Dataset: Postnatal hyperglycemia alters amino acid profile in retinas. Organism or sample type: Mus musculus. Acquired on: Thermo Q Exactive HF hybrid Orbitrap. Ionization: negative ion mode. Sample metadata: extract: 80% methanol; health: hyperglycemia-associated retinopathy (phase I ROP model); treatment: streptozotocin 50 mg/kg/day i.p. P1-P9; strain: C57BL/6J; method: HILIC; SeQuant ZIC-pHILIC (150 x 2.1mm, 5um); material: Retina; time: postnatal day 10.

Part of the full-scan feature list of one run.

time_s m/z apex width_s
400 296.0997 2.9e4 18
400 103.0203 2.8e4 16
400 591.1058 2.6e4 15
400 103.0581 2.4e4 12
400 386.1204 2.1e4 12
402 111.0400 1.8e5 14
402 542.1758 1.1e5 14
402 433.0732 9.5e4 23
402 243.1294 8.4e4 15
402 244.0588 6.6e4 22
402 454.1499 5.0e4 20
402 304.0783 3.8e4 17
402 301.1401 3.1e4 21
402 111.0825 2.3e4 9
402 289.1401 1.9e4 14
404 131.0351 1.6e5 6
404 91.0289 1.6e5 13
404 110.0235 1.2e5 20
404 147.0440 1.1e5 9
404 430.1227 5.7e4 9
404 322.9881 3.8e4 26
404 255.0440 3.5e4 19
404 413.1676 3.1e4 20
404 188.0568 2.7e4 35
404 341.0388 2.5e4 20
404 572.1147 2.5e4 17
404 140.0706 2.2e4 23
404 499.1138 2.1e4 15
404 411.1089 1.9e4 18
405 495.1176 1.7e5 13
405 328.0449 1.1e5 19
405 164.1089 8.5e4 9
405 424.1030 8.5e4 20
405 243.1308 7.6e4 6
405 423.0646 4.8e4 14
405 494.1213 4.5e4 15
405 667.1349 3.1e4 11
405 103.0576 3.0e4 9
405 233.1541 2.8e4 10
405 94.9963 2.7e4 18
405 120.0442 2.7e4 8
407 150.0219 1.3e5 17
407 189.0031 9.1e4 28
407 588.1437 2.1e4 12
408 89.0377 1.5e5 6
408 131.0351 1.2e5 6
408 180.0326 1.1e5 25
408 111.0393 8.3e4 18
408 175.0617 5.4e4 8
408 292.1400 2.4e4 12
408 417.1643 2.4e4 15
408 74.0235 2.3e4 14
410 147.0440 1.6e5 10
410 559.1034 4.6e4 7
410 187.0616 2.8e4 19
410 103.0197 2.8e4 20
410 250.0748 2.2e4 17
411 245.0774 1.8e5 18
411 173.0946 9.3e4 18
411 346.1188 7.1e4 22
411 350.1090 7.0e4 16
411 250.1080 4.9e4 18
411 380.0976 4.8e4 12
411 120.0442 3.6e4 10
411 156.0743 1.8e4 13
411 238.1272 1.8e4 11
413 322.0918 1.5e5 13
413 164.1080 8.2e4 17
413 437.0673 7.6e4 10
413 480.1126 6.5e4 18
413 381.1162 6.5e4 13
413 116.0341 5.5e4 20
413 340.0831 4.9e4 10
413 479.1520 3.9e4 13
413 406.0924 3.8e4 14
413 287.0705 3.6e4 26
413 425.0132 3.4e4 27
413 124.0004 2.2e4 23
413 379.2328 1.9e4 12
414 300.1099 1.5e5 11
414 99.0076 4.3e4 24
416 165.0676 3.1e4 18
416 333.0938 2.6e4 10
417 309.0255 4.0e4 18
417 323.0952 2.9e4 13
418 451.0719 1.4e5 16
418 162.0219 9.0e4 19
418 161.0637 7.1e4 17
420 329.0364 9.2e4 14
420 269.9787 4.9e4 16
420 353.5439 4.2e4 23
420 111.0077 3.5e4 46
420 114.0231 3.3e4 19
420 134.0222 2.9e4 24
421 135.0591 1.8e5 11
421 89.0836 1.1e5 11
421 89.0130 9.1e4 12
421 308.9962 6.4e4 16
421 91.0298 6.1e4 14
421 289.9854 6.0e4 15
